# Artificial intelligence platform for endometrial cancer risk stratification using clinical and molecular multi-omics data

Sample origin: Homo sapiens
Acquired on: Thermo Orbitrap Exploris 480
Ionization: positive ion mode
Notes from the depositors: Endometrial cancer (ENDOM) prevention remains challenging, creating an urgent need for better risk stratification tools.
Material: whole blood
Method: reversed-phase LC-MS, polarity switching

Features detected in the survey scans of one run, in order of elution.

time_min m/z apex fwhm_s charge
0.70 240.878 1.6e6 3 -
0.70 268.832 1.5e6 3 -
0.70 376.845 1.5e6 3 -
0.70 270.829 1.4e6 3 -
0.70 354.798 1.4e6 3 -
0.70 496.758 1.4e6 3 -
0.70 216.015 1.3e6 3 -
0.70 224.904 1.2e6 3 -
0.70 454.772 1.2e6 2 -
0.70 476.819 1.2e6 3 -
0.70 149.993 1.1e6 5 -
0.70 480.785 1.1e6 4 -
0.70 618.955 1.0e6 4 -
0.70 362.868 1.0e6 3 -
0.70 302.913 1.0e6 3 -
0.70 177.025 7.5e5 11 -
0.70 165.988 5.9e5 7 -
0.71 207.014 4.8e6 5 -
0.71 125.021 4.2e6 5 -
0.71 276.902 4.1e6 3 -
0.71 284.973 3.4e6 3 -
0.71 164.029 2.8e6 5 -
0.71 278.899 2.2e6 3 -
0.71 460.846 2.1e6 3 -
0.71 458.849 2.1e6 3 -
0.71 442.874 2.0e6 3 -
0.71 136.940 2.0e6 4 -
0.71 120.966 2.0e6 3 -
0.71 200.041 1.9e6 5 -
0.71 140.995 1.7e6 4 -
0.71 180.003 1.7e6 3 -
0.71 518.804 1.7e6 3 -
0.71 74.097 1.6e6 5 -
0.71 384.916 1.4e6 3 -
0.71 185.960 1.4e6 5 -
0.71 466.919 1.2e6 3 -
0.71 450.838 1.1e6 3 -
0.71 504.832 1.1e6 3 -
0.71 120.003 1.0e6 5 -
0.71 654.866 1.0e6 3 -
0.71 464.815 9.9e5 4 -
0.71 468.809 7.5e5 3 -
0.71 150.014 7.2e5 8 -
0.71 175.058 7.1e5 11 -
0.71 540.742 6.3e5 3 -
0.71 676.913 6.2e5 4 -
0.71 390.882 5.7e5 4 -
0.73 257.148 6.6e6 3 -
0.73 292.936 4.0e6 4 -
0.73 276.962 3.4e6 4 -
0.73 185.042 3.1e6 4 -
0.73 306.913 3.0e6 4 -
0.73 134.019 2.8e6 5 -
0.73 490.857 1.7e6 3 -
0.73 217.006 1.6e6 4 -
0.73 268.892 1.6e6 6 -
0.73 488.859 1.6e6 3 -
0.73 328.036 1.5e6 3 -
0.73 348.897 1.5e6 3 -
0.73 145.047 1.4e6 5 -
0.73 520.974 1.3e6 3 -
0.73 430.900 1.3e6 3 -
0.73 509.006 1.3e6 7 -
0.73 466.812 1.3e6 3 -
0.73 472.885 1.3e6 3 -
0.73 220.067 1.2e6 5 -
0.73 474.883 1.2e6 3 -
0.73 548.815 1.2e6 3 -
0.73 414.926 1.2e6 2 -
0.73 356.968 1.1e6 3 -
0.73 208.936 9.4e5 6 -
0.73 350.894 8.5e5 4 -
0.73 177.061 8.5e5 5 -
0.73 624.921 7.5e5 4 -
0.73 406.856 6.7e5 3 -
0.73 564.788 6.4e5 3 -
0.73 232.980 6.2e5 3 -
0.73 236.041 5.8e5 3 -
0.73 582.937 5.7e5 6 -
0.73 142.047 4.9e5 5 -
0.73 303.991 4.8e5 5 -
0.74 132.987 4.6e6 4 -
0.74 176.041 3.9e6 3 -
0.74 327.004 2.4e6 3 -
0.74 176.008 2.2e6 3 -
0.74 332.923 1.8e6 4 -
0.74 148.961 1.7e6 4 -
0.74 192.015 1.6e6 3 -
0.74 308.910 1.4e6 4 -
0.74 518.870 1.3e6 4 -
0.74 526.940 1.2e6 3 -
0.74 542.915 1.2e6 3 -
0.74 164.935 1.1e6 3 -
0.74 566.962 9.2e5 5 -
0.74 468.982 8.8e5 3 -
0.74 460.911 8.6e5 3 -
0.74 534.842 8.4e5 3 -
0.74 482.785 7.9e5 4 -
0.74 484.783 4.9e5 3 -
0.75 170.033 5.6e6 5 -
0.75 154.059 3.7e6 5 -
0.75 98.024 2.4e6 5 -
0.75 115.037 1.9e6 4 -
0.75 384.062 1.7e6 3 -
0.75 357.015 1.6e6 3 -
0.75 386.978 1.3e6 5 -
0.75 360.968 1.3e6 3 -
0.75 358.046 1.1e6 6 -
0.75 502.896 1.0e6 3 -
0.75 520.868 1.0e6 4 -
0.75 402.953 9.8e5 3 -
0.75 173.042 9.0e5 5 -
0.75 462.908 8.1e5 3 -
0.75 504.893 7.4e5 3 -
0.75 272.049 7.0e5 5 -
0.75 444.937 6.5e5 3 -
0.75 572.925 5.8e5 3 -
0.75 446.935 5.4e5 3 -
0.76 322.946 2.2e6 7 -
0.76 266.895 2.1e6 7 -
0.76 174.014 2.0e6 5 -
0.76 159.008 1.9e6 7 -
0.76 283.163 9.6e5 5 -
0.76 441.034 6.6e5 3 -
0.76 366.927 4.7e5 5 -
0.77 320.949 6.8e6 7 -
0.77 203.150 5.1e6 3 -
0.77 362.934 3.7e6 5 -
0.77 378.908 2.7e6 6 -
0.77 250.921 1.6e6 7 -
0.77 324.853 1.6e6 7 -
0.77 398.041 1.5e6 3 -
0.77 308.879 1.5e6 7 -
0.77 326.850 1.5e6 7 -
0.77 474.948 1.4e6 5 -
0.77 168.949 1.4e6 7 -
0.77 496.822 1.2e6 5 -
0.77 323.003 1.1e6 3 -
0.77 79.516 1.1e6 5 -
0.77 438.864 1.1e6 5 -
0.77 662.889 1.1e6 6 -
0.77 422.889 1.1e6 5 -
0.77 566.851 1.0e6 5 -
0.77 98.987 1.0e6 6 -
0.77 490.921 9.9e5 5 -
0.77 286.028 9.8e5 5 -
0.77 192.962 9.5e5 9 -
0.77 494.825 9.4e5 4 -
0.77 722.843 9.2e5 5 -
0.77 420.892 9.0e5 5 -
0.77 480.848 8.9e5 4 -
0.77 778.805 8.8e5 4 -
0.77 720.847 8.6e5 5 -
0.77 564.853 8.4e5 5 -
0.77 287.245 8.3e5 3 -
0.77 648.911 8.2e5 11 -
0.77 498.820 7.7e5 5 -
0.77 780.801 7.0e5 3 -
0.77 816.888 6.8e5 3 -
0.77 365.106 6.7e5 5 -
0.77 244.080 6.6e5 4 -
0.77 284.866 6.1e5 5 -
0.77 377.002 5.8e5 4 -
0.77 415.068 5.5e5 5 -
0.77 622.811 5.4e5 3 -
0.77 510.798 5.3e5 6 -
0.77 372.989 5.2e5 3 -
0.77 506.895 5.2e5 5 -
0.77 340.827 5.1e5 5 -
0.77 343.986 4.9e5 5 -
0.77 454.837 4.9e5 5 -
0.78 416.988 3.2e6 6 -
0.78 268.052 2.7e6 3 -
0.78 364.931 2.2e6 6 -
0.78 252.078 2.0e6 3 -
0.78 380.905 1.9e6 7 -
0.78 336.923 1.5e6 6 -
0.78 310.876 1.4e6 7 -
0.78 646.914 1.3e6 7 -
0.78 586.962 1.2e6 3 -
0.78 252.917 1.2e6 6 -
0.78 604.931 1.1e6 5 -
0.78 706.869 1.1e6 4 -
0.78 298.958 1.0e6 5 -
0.78 548.880 1.0e6 5 -
0.78 436.866 9.6e5 5 -
0.78 552.872 9.6e5 6 -
0.78 197.090 9.5e5 3 -
0.78 177.018 9.4e5 9 -
0.78 532.906 9.2e5 4 -
0.78 435.017 8.7e5 6 -
0.78 148.004 8.2e5 13 -
0.78 626.805 8.1e5 5 -
0.78 554.781 8.1e5 4 -
0.78 328.847 7.1e5 5 -
0.78 394.882 7.1e5 5 -
0.78 155.068 6.8e5 9 -
0.78 396.879 6.8e5 5 -
0.78 606.839 6.4e5 4 -
0.78 478.851 5.7e5 4 -
0.78 376.008 5.6e5 5 -
0.78 678.864 5.6e5 5 -
0.79 386.077 5.8e6 3 -
0.79 178.024 4.9e6 3 -
0.79 274.064 3.8e6 3 -
0.79 332.022 3.1e6 3 -
0.79 88.521 2.3e6 9 -
0.79 402.051 2.2e6 3 -
0.79 151.048 1.8e6 12 -
0.79 347.996 1.6e6 3 -
0.79 444.036 1.1e6 3 -
0.79 146.118 9.8e5 3 -
0.79 432.977 9.8e5 11 -
0.79 203.114 9.8e5 3 -
0.79 77.013 9.8e5 5 -
0.79 624.808 8.1e5 5 -
0.79 501.989 7.1e5 8 -
0.79 508.890 7.0e5 8 -
0.79 643.010 6.9e5 3 -
0.79 684.764 6.0e5 4 -
0.79 97.526 5.4e5 9 -
0.79 161.066 4.7e5 3 -
0.80 85.029 6.8e6 4 -
0.80 226.105 6.3e6 3 1
0.80 167.032 4.3e6 3 -
0.80 145.050 2.5e6 3 -
0.80 242.079 1.9e6 3 -
0.80 588.956 1.5e6 11 -
0.80 193.998 1.4e6 3 -
0.80 470.932 1.2e6 8 -
0.80 630.939 1.1e6 7 -
0.80 353.026 8.0e5 4 -
0.80 583.058 7.7e5 5 -
0.80 205.120 7.2e5 5 -
0.80 135.010 6.9e5 10 -
0.80 656.991 4.7e5 3 -
0.81 375.004 6.5e6 6 -
0.81 116.071 5.8e6 5 -
0.81 434.956 2.3e6 26 -
0.81 353.014 1.9e6 5 -
0.81 432.962 1.7e6 4 -
0.81 529.002 1.7e6 4 -
0.81 152.032 1.7e6 9 -
0.81 572.981 1.7e6 6 -
0.81 471.042 1.4e6 5 -
0.81 602.935 1.2e6 5 -
0.81 390.978 1.1e6 5 -
0.81 487.019 1.1e6 3 -
0.81 512.917 9.0e5 7 -
0.81 338.921 8.7e5 8 -
0.81 632.935 8.0e5 10 -
0.81 465.027 7.1e5 4 -
0.81 641.016 6.4e5 5 -
0.81 477.944 6.2e5 9 -
0.81 276.944 5.8e5 10 -
0.82 247.017 6.4e6 8 1
0.82 136.006 3.2e6 11 1
0.82 262.991 2.4e6 6 -
0.82 189.007 2.3e6 3 -
0.82 217.068 2.1e6 3 -
0.82 259.010 1.6e6 6 -
0.82 211.106 8.7e5 4 -
0.82 241.000 7.9e5 7 -
0.82 371.101 7.3e5 3 -
0.82 173.030 7.2e5 7 -
0.82 263.013 7.1e5 8 -
0.82 550.999 6.8e5 8 -
0.83 136.076 6.8e6 2 -
0.83 325.013 6.3e6 3 -
0.83 418.982 5.5e6 30 1
0.83 133.032 5.2e6 2 -
0.83 194.022 5.1e6 3 -
0.83 84.081 4.8e6 3 -
0.83 213.000 4.6e6 3 -
0.83 178.059 4.6e6 3 -
0.83 156.077 4.3e6 4 -
0.83 234.982 4.1e6 3 -
0.83 169.036 4.0e6 3 -
0.83 181.010 4.0e6 3 -
0.83 98.975 3.6e6 9 -
0.83 248.150 3.6e6 3 -
0.83 231.084 3.4e6 3 -
0.83 307.044 3.4e6 3 -
0.83 123.044 3.0e6 3 -
0.83 152.068 3.0e6 3 -
0.83 241.155 2.8e6 3 -
0.83 302.121 2.8e6 3 -
0.83 270.959 2.5e6 3 -
0.83 130.050 2.4e6 4 -
0.83 177.000 2.4e6 2 -
0.83 203.139 2.3e6 3 -
0.83 286.932 2.1e6 3 -
0.83 593.018 2.0e6 3 -
0.83 70.065 1.9e6 5 -
0.83 250.956 1.9e6 2 -
0.83 291.070 1.9e6 3 -
0.83 392.034 1.8e6 2 -
0.83 587.010 1.7e6 3 -
0.83 346.038 1.7e6 3 -
0.83 174.050 1.5e6 4 -
0.83 269.075 1.5e6 3 -
0.83 236.998 1.4e6 4 -
0.83 393.018 1.2e6 3 -
0.83 84.045 1.2e6 5 -
0.83 144.102 1.2e6 5 -
0.83 90.055 1.1e6 6 -
0.83 203.035 1.0e6 3 -
0.83 666.951 1.0e6 3 -
0.83 283.033 9.9e5 3 -
0.83 129.052 6.4e5 5 -
0.83 189.073 6.0e5 4 -
0.83 916.915 5.8e5 5 -
0.83 414.015 5.5e5 4 -
0.83 900.943 5.3e5 6 -
0.83 461.969 5.1e5 13 -
0.83 170.042 5.0e5 5 -
0.85 761.044 4.3e6 3 1
0.85 739.062 4.3e6 3 1
0.85 783.026 4.2e6 4 1
0.85 695.099 4.1e6 3 -
0.85 169.058 3.7e6 13 -
0.85 717.080 3.4e6 3 1
0.85 799.001 3.3e6 5 -
0.85 755.035 3.2e6 4 1
0.85 331.055 2.9e6 3 -
0.85 571.037 2.9e6 3 -
0.85 777.018 2.8e6 5 1
0.85 673.117 2.7e6 2 -
0.85 733.053 2.4e6 4 1
0.85 110.071 2.1e6 3 -
0.85 173.078 2.0e6 5 -
0.85 140.002 2.0e6 5 -
0.85 711.071 1.8e6 4 -
0.85 198.085 1.5e6 11 -
0.85 771.009 1.5e6 4 -
0.85 792.991 1.5e6 5 -
0.85 650.976 1.3e6 5 -
0.85 147.076 1.3e6 4 -
0.85 479.003 1.3e6 3 -
0.85 432.978 1.2e6 5 -
0.85 116.986 1.1e6 7 -
0.85 185.032 1.1e6 4 -
0.85 103.039 1.1e6 7 -
0.85 549.053 1.1e6 3 -
0.85 170.092 8.0e5 8 -
0.85 522.967 7.4e5 4 -
0.85 534.103 7.0e5 4 -
0.85 584.082 7.0e5 3 -
0.85 602.977 6.9e5 17 -
0.85 419.000 6.9e5 10 -
0.85 914.917 6.8e5 7 -
0.85 258.981 4.9e5 6 -
0.85 189.135 4.7e5 5 -
0.86 454.959 3.0e6 9 -
0.86 412.975 2.5e6 10 -
0.86 493.040 2.0e6 10 -
0.86 417.003 1.7e6 10 -
0.86 814.973 1.3e6 7 1
0.86 471.059 1.3e6 8 -
0.86 749.026 1.2e6 4 -
0.86 456.956 1.1e6 9 -
0.86 840.986 9.3e5 7 -
0.86 618.992 8.7e5 3 -
0.86 637.971 8.4e5 5 -
0.86 158.012 8.3e5 7 -
0.86 296.993 7.5e5 3 -
0.86 830.948 5.8e5 10 -
0.86 872.932 4.9e5 11 -
0.86 450.930 4.8e5 9 -
0.87 79.018 6.0e6 6 -
0.87 164.992 5.0e6 3 -
0.87 373.046 4.8e6 3 -
0.87 261.033 3.5e6 3 -
0.87 70.013 2.3e6 5 -
0.87 390.992 2.3e6 11 -
0.87 389.020 2.0e6 3 -
0.87 88.023 1.9e6 8 -
0.87 387.061 1.7e6 3 -
0.87 180.966 1.5e6 2 -
0.87 318.990 1.5e6 3 -
0.87 275.048 1.4e6 2 -
0.87 277.006 1.3e6 3 -
0.87 529.037 1.0e6 3 -
0.87 856.958 8.0e5 4 -
0.87 509.012 7.7e5 7 -
0.87 97.991 5.9e5 10 -
0.87 420.980 5.7e5 9 -
0.87 439.987 5.3e5 9 -
0.88 343.035 3.7e6 3 -
0.88 515.022 2.4e6 10 1
0.88 313.025 1.9e6 3 -
0.88 530.997 1.4e6 7 -
0.88 90.526 1.1e6 5 -
0.88 629.984 8.6e5 3 -
0.88 626.979 6.3e5 5 -
0.88 627.030 5.3e5 5 -
0.89 184.095 5.4e6 8 1
0.89 161.019 2.9e6 3 -
0.89 190.045 1.9e6 3 -
0.89 176.992 1.0e6 3 -
